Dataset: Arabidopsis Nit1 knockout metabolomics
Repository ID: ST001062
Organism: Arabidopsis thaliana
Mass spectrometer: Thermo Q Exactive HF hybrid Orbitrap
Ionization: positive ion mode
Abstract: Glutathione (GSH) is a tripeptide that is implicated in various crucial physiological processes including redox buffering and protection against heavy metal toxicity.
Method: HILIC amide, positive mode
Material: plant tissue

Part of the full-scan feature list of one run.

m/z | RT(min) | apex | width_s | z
439.1427 | 9.21 | 1.5e6 | 2 | -
255.1079 | 9.21 | 1.3e6 | 2 | -
231.0979 | 9.21 | 9.8e5 | 9 | -
288.1194 | 9.21 | 9.5e5 | 6 | -
256.0853 | 9.21 | 6.2e6 | 3 | 1
417.1608 | 9.21 | 1.6e6 | 2 | -
260.1720 | 9.23 | 1.3e6 | 3 | -
100.0758 | 9.24 | 7.6e6 | 9 | -
235.0928 | 9.24 | 1.4e6 | 5 | -
263.0878 | 9.25 | 5.4e6 | 11 | -
293.0982 | 9.25 | 3.9e6 | 8 | 1
77.5266 | 9.25 | 9.6e5 | 8 | -
275.1353 | 9.26 | 7.0e6 | 2 | 1
256.1295 | 9.26 | 1.1e6 | 14 | -
338.1561 | 9.27 | 2.6e6 | 5 | 1
138.0551 | 9.27 | 1.0e6 | 2 | -
89.1075 | 9.28 | 7.2e6 | 4 | -
364.1177 | 9.28 | 5.2e6 | 2 | 1
431.2618 | 9.28 | 2.0e6 | 2 | 1
144.0657 | 9.28 | 1.0e6 | 5 | -
295.0599 | 9.28 | 2.9e6 | 3 | 1
263.1717 | 9.29 | 4.1e6 | 5 | 1
296.0299 | 9.30 | 1.7e6 | 3 | -
84.0445 | 9.31 | 2.6e6 | 22 | -
74.0601 | 9.31 | 1.9e6 | 7 | -
347.1403 | 9.31 | 1.5e6 | 3 | -
74.0238 | 9.31 | 1.4e6 | 4 | -
165.0737 | 9.32 | 2.8e6 | 4 | -
157.0745 | 9.32 | 2.1e6 | 6 | 1
158.0272 | 9.33 | 5.5e6 | 15 | 1
111.0554 | 9.33 | 9.8e5 | 5 | -
130.0500 | 9.35 | 6.7e6 | 13 | -
367.1399 | 9.35 | 1.8e6 | 11 | 1
100.0758 | 9.36 | 7.7e6 | 9 | -
170.0926 | 9.36 | 6.3e6 | 4 | 1
118.0864 | 9.36 | 3.1e6 | 15 | -
263.0877 | 9.36 | 2.5e6 | 3 | 1
118.0652 | 9.36 | 2.2e6 | 8 | -
259.1292 | 9.36 | 1.9e6 | 3 | 1
388.1818 | 9.36 | 3.6e6 | 2 | 1
184.0638 | 9.36 | 1.9e6 | 3 | -
476.1615 | 9.36 | 1.6e6 | 2 | -
261.1197 | 9.36 | 1.2e6 | 2 | -
420.1631 | 9.36 | 1.2e6 | 2 | 1
302.0639 | 9.36 | 1.1e6 | 5 | -
284.0532 | 9.36 | 9.3e5 | 7 | -
365.1059 | 9.37 | 2.3e6 | 2 | 1
181.0709 | 9.37 | 1.8e6 | 2 | -
381.0799 | 9.37 | 9.5e5 | 2 | -
145.0496 | 9.37 | 9.0e5 | 4 | -
217.1186 | 9.38 | 4.6e6 | 2 | -
277.1509 | 9.38 | 1.9e6 | 2 | 1
200.1032 | 9.38 | 9.3e5 | 2 | -
70.0651 | 9.39 | 1.1e6 | 2 | -
307.1979 | 9.39 | 1.3e6 | 3 | -
248.1971 | 9.39 | 9.1e5 | 4 | -
132.1326 | 9.40 | 2.1e6 | 4 | -
523.3429 | 9.41 | 2.8e6 | 2 | -
130.0976 | 9.41 | 7.6e6 | 4 | 1
172.3212 | 9.41 | 1.7e6 | 4 | -
197.1012 | 9.41 | 1.1e6 | 3 | -
112.0869 | 9.41 | 1.0e6 | 2 | -
116.0707 | 9.42 | 7.4e6 | 5 | -
158.0925 | 9.42 | 5.3e6 | 4 | 1
70.0654 | 9.42 | 2.9e6 | 3 | -
235.1846 | 9.42 | 2.7e6 | 4 | -
177.9851 | 9.42 | 1.8e6 | 4 | -
304.2234 | 9.42 | 1.6e6 | 3 | -
810.1334 | 9.42 | 1.4e6 | 2 | -
191.0663 | 9.42 | 1.1e6 | 3 | -
114.1028 | 9.43 | 2.7e6 | 5 | -
205.1299 | 9.43 | 2.0e6 | 4 | -
174.4848 | 9.43 | 1.5e6 | 3 | -
175.7568 | 9.43 | 1.3e6 | 4 | -
278.0640 | 9.43 | 1.3e6 | 3 | -
157.1084 | 9.43 | 1.3e6 | 4 | -
609.2606 | 9.43 | 1.1e6 | 2 | -
207.0055 | 9.44 | 1.7e6 | 3 | -
225.0161 | 9.44 | 1.0e6 | 2 | -
261.0374 | 9.44 | 9.0e5 | 3 | -
243.0267 | 9.44 | 4.2e6 | 4 | -
175.1625 | 9.44 | 2.2e6 | 5 | -
112.0870 | 9.44 | 1.3e6 | 5 | -
175.1024 | 9.45 | 1.3e6 | 3 | -
174.4816 | 9.45 | 9.8e5 | 4 | -
163.0603 | 9.45 | 9.1e5 | 2 | -
325.1132 | 9.46 | 2.2e6 | 2 | 1
127.0391 | 9.46 | 1.4e6 | 3 | -
324.0594 | 9.46 | 1.1e6 | 4 | -
175.7597 | 9.46 | 1.0e6 | 3 | -
260.0535 | 9.46 | 9.7e5 | 3 | -
415.2557 | 9.46 | 9.2e5 | 3 | -
351.2132 | 9.46 | 2.4e6 | 5 | 1
350.2287 | 9.46 | 2.4e6 | 6 | -
85.0285 | 9.46 | 2.0e6 | 2 | -
97.0286 | 9.46 | 1.9e6 | 3 | -
307.1615 | 9.46 | 1.9e6 | 4 | -
343.1238 | 9.46 | 1.7e6 | 3 | -
145.0496 | 9.46 | 1.6e6 | 3 | -
175.1435 | 9.46 | 1.2e6 | 10 | -
244.0931 | 9.47 | 5.7e6 | 2 | 1
130.0863 | 9.47 | 1.8e6 | 1 | -
275.0529 | 9.47 | 1.3e6 | 3 | -
246.1815 | 9.47 | 1.2e6 | 4 | -
337.1973 | 9.47 | 9.2e5 | 3 | -
84.0808 | 9.49 | 2.6e6 | 1 | 1
276.1193 | 9.49 | 1.6e6 | 3 | -
779.9360 | 9.49 | 1.9e6 | 2 | -
221.1498 | 9.49 | 1.9e6 | 6 | -
779.7691 | 9.49 | 1.8e6 | 3 | 3
786.1653 | 9.49 | 1.4e6 | 3 | -
129.1023 | 9.49 | 1.3e6 | 3 | -
284.0801 | 9.49 | 1.0e6 | 2 | -
355.1550 | 9.50 | 7.9e6 | 6 | 1
780.2698 | 9.50 | 1.0e6 | 3 | -
364.0656 | 9.50 | 9.8e5 | 3 | -
367.1397 | 9.51 | 1.2e6 | 4 | -
203.1028 | 9.53 | 8.2e6 | 3 | 1
318.2027 | 9.53 | 1.7e6 | 2 | -
100.0758 | 9.54 | 8.1e6 | 9 | -
70.0652 | 9.54 | 6.4e6 | 2 | -
393.2348 | 9.54 | 3.7e6 | 3 | 1
98.9842 | 9.54 | 1.8e6 | 2 | -
316.1635 | 9.54 | 1.4e6 | 3 | -
102.0551 | 9.55 | 7.8e6 | 5 | -
117.0740 | 9.55 | 7.0e6 | 3 | 1
260.0533 | 9.55 | 5.1e6 | 2 | 1
134.0943 | 9.55 | 1.5e6 | 3 | -
293.2339 | 9.55 | 9.2e5 | 5 | 1
146.1653 | 9.56 | 6.7e6 | 4 | 1
304.2234 | 9.56 | 2.7e6 | 6 | 1
273.1195 | 9.56 | 1.4e6 | 5 | -
409.2296 | 9.56 | 1.3e6 | 3 | 1
97.0761 | 9.56 | 9.3e5 | 3 | -
301.2237 | 9.57 | 5.0e6 | 3 | 1
411.2717 | 9.57 | 6.8e6 | 5 | 1
278.0639 | 9.57 | 1.8e6 | 5 | -
216.2074 | 9.57 | 8.9e5 | 4 | -
261.0373 | 9.58 | 4.8e6 | 6 | 1
118.0652 | 9.58 | 1.9e6 | 21 | -
326.1271 | 9.59 | 6.5e6 | 4 | 1
375.1989 | 9.59 | 1.2e6 | 3 | -
247.1403 | 9.59 | 1.2e6 | 3 | -
522.2033 | 9.59 | 9.9e5 | 3 | 1
264.1920 | 9.59 | 9.9e5 | 2 | -
318.1299 | 9.60 | 5.3e6 | 6 | 1
204.1345 | 9.60 | 3.2e6 | 3 | 1
237.0160 | 9.60 | 1.5e6 | 4 | -
219.0055 | 9.60 | 1.3e6 | 4 | -
273.0372 | 9.60 | 1.0e6 | 4 | -
424.1025 | 9.61 | 8.2e6 | 2 | 1
358.1614 | 9.61 | 2.6e6 | 2 | 1
262.1037 | 9.61 | 2.4e6 | 3 | 1
219.1341 | 9.61 | 1.1e6 | 2 | -
100.0758 | 9.62 | 7.7e6 | 5 | -
345.1062 | 9.62 | 9.4e5 | 2 | -
118.0863 | 9.64 | 3.5e6 | 10 | -
304.1870 | 9.65 | 7.1e6 | 2 | 1
84.0445 | 9.65 | 2.1e6 | 3 | -
106.0500 | 9.65 | 1.3e6 | 19 | -
146.0812 | 9.65 | 1.1e6 | 26 | -
235.1291 | 9.65 | 1.0e6 | 5 | -
365.1058 | 9.65 | 9.6e5 | 2 | -
360.1504 | 9.65 | 5.6e6 | 3 | 1
471.1826 | 9.65 | 3.5e6 | 4 | 1
343.1239 | 9.65 | 1.5e6 | 3 | -
123.0553 | 9.65 | 1.1e6 | 2 | -
102.0551 | 9.66 | 6.1e6 | 5 | -
119.0817 | 9.66 | 4.9e6 | 5 | 1
286.1400 | 9.66 | 3.7e6 | 2 | 1
258.1104 | 9.66 | 2.3e6 | 27 | -
538.1276 | 9.66 | 1.6e6 | 3 | 1
221.1134 | 9.66 | 1.3e6 | 3 | -
184.0652 | 9.67 | 1.3e6 | 9 | -
250.0936 | 9.67 | 1.3e6 | 3 | -
123.0554 | 9.68 | 5.6e6 | 4 | 1
136.0619 | 9.68 | 1.4e6 | 4 | -
302.1173 | 9.68 | 1.2e6 | 3 | -
184.0638 | 9.68 | 1.1e6 | 6 | -
332.5621 | 9.68 | 5.7e6 | 3 | 2
421.1215 | 9.68 | 1.8e6 | 3 | 1
298.0972 | 9.68 | 1.6e6 | 4 | 1
264.1920 | 9.68 | 9.0e5 | 3 | -
98.9843 | 9.69 | 7.6e6 | 2 | -
118.0863 | 9.69 | 3.3e6 | 4 | -
406.1460 | 9.69 | 1.4e6 | 2 | -
248.0880 | 9.69 | 1.2e6 | 3 | -
184.0831 | 9.69 | 1.0e6 | 9 | -
283.1866 | 9.69 | 9.0e5 | 3 | -
290.0986 | 9.70 | 2.7e6 | 3 | 1
84.0445 | 9.70 | 2.2e6 | 3 | -
308.1090 | 9.70 | 1.6e6 | 4 | 1
309.1295 | 9.70 | 1.6e6 | 9 | 1
198.0891 | 9.70 | 1.0e6 | 17 | -
401.0614 | 9.71 | 1.6e6 | 2 | -
444.1035 | 9.71 | 1.5e6 | 4 | 1
109.0285 | 9.71 | 1.3e6 | 2 | -
258.1451 | 9.71 | 1.2e6 | 2 | 2
295.1139 | 9.71 | 1.1e6 | 5 | 1
472.1669 | 9.71 | 9.0e5 | 3 | 1
235.0928 | 9.71 | 8.8e5 | 6 | -
521.0673 | 9.71 | 6.4e6 | 3 | 1
207.0055 | 9.71 | 5.3e6 | 4 | 1
306.0951 | 9.71 | 1.7e6 | 4 | -
84.0445 | 9.73 | 2.1e6 | 3 | -
248.1243 | 9.73 | 2.1e6 | 3 | 1
277.1398 | 9.73 | 1.9e6 | 2 | -
332.1455 | 9.73 | 1.1e6 | 3 | 1
200.0320 | 9.74 | 2.8e6 | 4 | -
502.1165 | 9.74 | 2.5e6 | 2 | 1
306.6540 | 9.74 | 1.9e6 | 3 | 2
130.0500 | 9.74 | 8.2e6 | 27 | -
374.1297 | 9.74 | 7.5e6 | 5 | 1
595.1041 | 9.74 | 2.3e6 | 2 | 1
380.1321 | 9.75 | 2.8e6 | 2 | -
83.7666 | 9.75 | 1.3e6 | 2 | -
304.1618 | 9.76 | 2.1e6 | 2 | 1
669.1411 | 9.76 | 1.3e6 | 2 | -
100.0758 | 9.76 | 7.8e6 | 11 | -
489.1152 | 9.76 | 1.9e6 | 2 | 1
251.1667 | 9.77 | 9.5e5 | 3 | 2
302.1172 | 9.78 | 9.1e5 | 4 | 1
88.0758 | 9.79 | 5.9e6 | 9 | -
265.1397 | 9.79 | 1.7e6 | 3 | 1
420.1619 | 9.79 | 1.0e6 | 2 | -
337.1721 | 9.79 | 6.2e6 | 8 | 1
147.0668 | 9.79 | 2.4e6 | 188 | -
84.0445 | 9.79 | 2.1e6 | 4 | -
177.0872 | 9.79 | 1.5e6 | 8 | 1
301.2237 | 9.79 | 1.4e6 | 3 | 1
305.1349 | 9.79 | 9.9e5 | 5 | -
116.0707 | 9.80 | 3.2e6 | 5 | -
118.0864 | 9.80 | 3.2e6 | 7 | 1
223.0750 | 9.80 | 1.1e6 | 2 | -
428.1403 | 9.80 | 1.0e6 | 2 | 1
123.0554 | 9.81 | 2.7e6 | 3 | -
662.2148 | 9.81 | 1.7e6 | 3 | 1
144.0657 | 9.82 | 4.3e6 | 2 | -
207.0978 | 9.82 | 2.7e6 | 3 | 1
422.0866 | 9.82 | 1.1e6 | 3 | 1
133.0278 | 9.82 | 3.3e6 | 1 | -
608.0895 | 9.82 | 2.2e6 | 3 | 1
248.0220 | 9.83 | 1.1e6 | 5 | -
168.0657 | 9.84 | 5.0e6 | 3 | 1
262.1401 | 9.84 | 4.3e6 | 2 | 1
118.0863 | 9.84 | 3.1e6 | 3 | -
126.0551 | 9.84 | 2.1e6 | 4 | 1
96.0445 | 9.84 | 2.1e6 | 3 | 1
98.0602 | 9.84 | 1.8e6 | 5 | -
140.9949 | 9.84 | 9.7e5 | 7 | -
290.1463 | 9.85 | 1.2e6 | 3 | -
187.0004 | 9.86 | 5.0e6 | 7 | -
100.0758 | 9.87 | 7.4e6 | 3 | -
210.0611 | 9.87 | 1.5e6 | 8 | 1
298.1877 | 9.87 | 1.2e6 | 3 | 1
340.0813 | 9.89 | 2.1e6 | 2 | 1
180.0881 | 9.89 | 2.2e6 | 3 | 1
359.0854 | 9.89 | 1.8e6 | 3 | -
118.0864 | 9.91 | 3.5e6 | 13 | -
486.1457 | 9.91 | 2.9e6 | 2 | 1
323.1089 | 9.91 | 1.8e6 | 2 | -
123.0554 | 9.92 | 2.8e6 | 7 | -
74.0965 | 9.92 | 2.5e6 | 27 | -
136.0620 | 9.92 | 2.2e6 | 6 | -
61.0399 | 9.92 | 1.1e6 | 34 | -
309.1660 | 9.92 | 9.9e5 | 4 | 1
428.0373 | 9.92 | 4.4e6 | 6 | 1
293.7000 | 9.92 | 1.6e6 | 3 | 2
390.0801 | 9.93 | 1.9e6 | 3 | 1
295.1504 | 9.94 | 1.9e6 | 4 | 1
318.0589 | 9.94 | 1.5e6 | 4 | 1
88.0758 | 9.96 | 5.6e6 | 3 | -
444.1353 | 9.96 | 3.1e6 | 3 | 1
414.1248 | 9.96 | 3.1e6 | 2 | 1
118.0653 | 9.96 | 1.7e6 | 17 | -
378.2245 | 9.96 | 1.3e6 | 2 | 2
455.1514 | 9.96 | 1.2e6 | 3 | 1
348.0698 | 9.96 | 1.1e6 | 3 | 1
100.0758 | 9.96 | 7.7e6 | 8 | -
536.1830 | 9.96 | 1.0e6 | 3 | 1
147.0765 | 9.98 | 7.6e6 | 9 | 1
116.0707 | 9.98 | 2.3e6 | 3 | -
205.0823 | 9.98 | 2.3e6 | 10 | 1
84.0445 | 9.98 | 2.3e6 | 8 | -
375.0805 | 9.98 | 1.5e6 | 2 | -
308.0914 | 9.98 | 1.1e6 | 19 | -
302.0876 | 9.98 | 9.2e5 | 6 | -
170.1177 | 9.98 | 9.1e5 | 21 | 1
584.0896 | 9.99 | 6.0e6 | 3 | 1
261.0373 | 9.99 | 3.8e6 | 3 | 1
177.0872 | 9.99 | 2.3e6 | 2 | 1
471.1464 | 9.99 | 1.9e6 | 2 | -
76.0358 | 10.00 | 5.7e6 | 1 | -
185.0922 | 10.00 | 1.4e6 | 2 | -
76.0367 | 10.00 | 5.1e6 | 2 | -
370.7017 | 10.00 | 2.5e6 | 2 | 2
480.8996 | 10.01 | 3.6e6 | 2 | 3
218.1866 | 10.01 | 2.6e6 | 2 | -
160.1810 | 10.02 | 8.2e6 | 10 | -
589.0325 | 10.02 | 4.9e6 | 2 | 1
192.0620 | 10.02 | 4.3e6 | 2 | -
422.0366 | 10.02 | 4.2e6 | 4 | 1
131.1292 | 10.02 | 1.9e6 | 14 | -
146.0301 | 10.02 | 1.8e6 | 3 | -
455.2350 | 10.02 | 1.7e6 | 2 | -
83.0375 | 10.02 | 1.2e6 | 2 | -
435.1215 | 10.02 | 1.2e6 | 2 | -
202.1916 | 10.02 | 1.1e6 | 4 | -
301.2239 | 10.02 | 1.1e6 | 2 | -
95.0440 | 10.02 | 1.1e6 | 2 | -
94.5456 | 10.02 | 9.5e5 | 2 | -
155.0302 | 10.02 | 9.4e5 | 4 | -
309.9748 | 10.02 | 8.8e5 | 2 | -
129.0202 | 10.02 | 6.2e6 | 3 | 1
223.9893 | 10.02 | 5.2e6 | 2 | 1
91.5425 | 10.02 | 1.8e6 | 2 | -
355.9805 | 10.02 | 1.8e6 | 2 | 1
82.0139 | 10.02 | 1.4e6 | 3 | -
337.9699 | 10.02 | 1.4e6 | 2 | -
83.5360 | 10.02 | 1.2e6 | 2 | -
316.9779 | 10.02 | 1.2e6 | 3 | 1
202.9974 | 10.03 | 4.0e6 | 3 | 1
221.0080 | 10.03 | 1.5e6 | 3 | -
94.0452 | 10.04 | 3.8e6 | 2 | -
112.1122 | 10.04 | 2.9e6 | 2 | -
427.0956 | 10.04 | 1.9e6 | 2 | 1
88.0758 | 10.05 | 5.3e6 | 6 | -
72.0809 | 10.06 | 2.6e6 | 3 | -
100.0758 | 10.08 | 7.7e6 | 4 | -
111.0100 | 10.08 | 3.5e6 | 3 | -
130.0500 | 10.09 | 4.4e6 | 3 | -
318.0682 | 10.09 | 5.7e6 | 2 | 2
308.0814 | 10.09 | 4.1e6 | 2 | 2
319.0667 | 10.09 | 1.4e6 | 2 | 2
329.0529 | 10.09 | 9.2e5 | 2 | 2
635.1289 | 10.10 | 1.9e6 | 3 | 1
68.1272 | 10.10 | 1.0e6 | 3 | -
175.1191 | 10.11 | 6.6e6 | 3 | 1
130.0500 | 10.11 | 5.1e6 | 18 | -
123.0554 | 10.11 | 2.7e6 | 5 | -
156.0769 | 10.11 | 2.5e6 | 4 | -
147.0764 | 10.11 | 2.4e6 | 4 | -
218.1865 | 10.11 | 2.3e6 | 3 | 1
275.2080 | 10.11 | 2.1e6 | 4 | 1
261.1924 | 10.11 | 1.7e6 | 3 | -
466.2035 | 10.11 | 1.4e6 | 3 | -
177.0872 | 10.11 | 9.1e5 | 4 | -
112.1122 | 10.12 | 7.4e6 | 2 | -
72.0809 | 10.12 | 3.6e6 | 4 | -
84.0445 | 10.12 | 2.1e6 | 8 | -
865.1597 | 10.12 | 1.3e6 | 2 | -
84.0809 | 10.12 | 1.1e6 | 32 | -
865.0189 | 10.12 | 1.0e6 | 2 | -
278.5727 | 10.12 | 3.1e6 | 3 | 2
556.1382 | 10.12 | 2.8e6 | 2 | 1
744.0835 | 10.12 | 2.1e6 | 3 | 1
123.0554 | 10.14 | 3.4e6 | 15 | -
808.6720 | 10.14 | 1.6e6 | 4 | -
808.5464 | 10.14 | 1.5e6 | 3 | 2
808.7968 | 10.14 | 1.4e6 | 4 | -
718.9317 | 10.15 | 1.7e6 | 3 | -
74.0965 | 10.15 | 1.9e6 | 3 | -
112.1122 | 10.16 | 6.2e6 | 9 | -
88.0758 | 10.16 | 5.1e6 | 3 | -
234.1814 | 10.16 | 2.0e6 | 4 | 1
110.0088 | 10.18 | 6.4e6 | 2 | -
74.0965 | 10.18 | 1.9e6 | 2 | -
118.0652 | 10.18 | 1.8e6 | 5 | -
88.0758 | 10.20 | 5.9e6 | 2 | 1
110.0088 | 10.20 | 5.0e6 | 6 | -
536.1829 | 10.21 | 1.6e6 | 2 | 1
100.0758 | 10.22 | 8.1e6 | 6 | -
88.0758 | 10.23 | 6.0e6 | 3 | 1
118.0864 | 10.24 | 3.0e6 | 7 | -
102.0551 | 10.24 | 1.9e6 | 10 | 1
278.2077 | 10.24 | 1.6e6 | 17 | 1
74.0601 | 10.24 | 1.1e6 | 58 | -
88.0758 | 10.28 | 5.6e6 | 2 | -
214.0803 | 10.29 | 9.2e5 | 11 | -
88.0758 | 10.31 | 6.0e6 | 3 | -
72.0809 | 10.31 | 3.8e6 | 5 | -
112.1122 | 10.31 | 6.9e6 | 4 | -
84.9598 | 10.31 | 6.4e6 | 2 | -
214.1014 | 10.33 | 9.0e5 | 19 | -
185.0236 | 10.33 | 1.0e6 | 10 | -
84.9598 | 10.36 | 7.9e6 | 8 | -
72.0809 | 10.37 | 4.5e6 | 8 | 1
147.1626 | 10.37 | 3.8e6 | 32 | 1
143.9971 | 10.37 | 3.3e6 | 10 | -
84.0445 | 10.37 | 2.3e6 | 6 | -
102.0551 | 10.37 | 1.6e6 | 4 | 1
106.0500 | 10.37 | 1.1e6 | 36 | -
112.1122 | 10.38 | 6.9e6 | 4 | 1
74.0965 | 10.38 | 2.1e6 | 8 | -
100.0758 | 10.39 | 8.1e6 | 3 | -
130.0500 | 10.42 | 4.6e6 | 2 | -
146.1596 | 10.42 | 2.0e6 | 2 | -
88.0758 | 10.43 | 6.1e6 | 4 | -
100.0758 | 10.44 | 8.0e6 | 2 | -
146.1722 | 10.44 | 1.7e6 | 15 | -
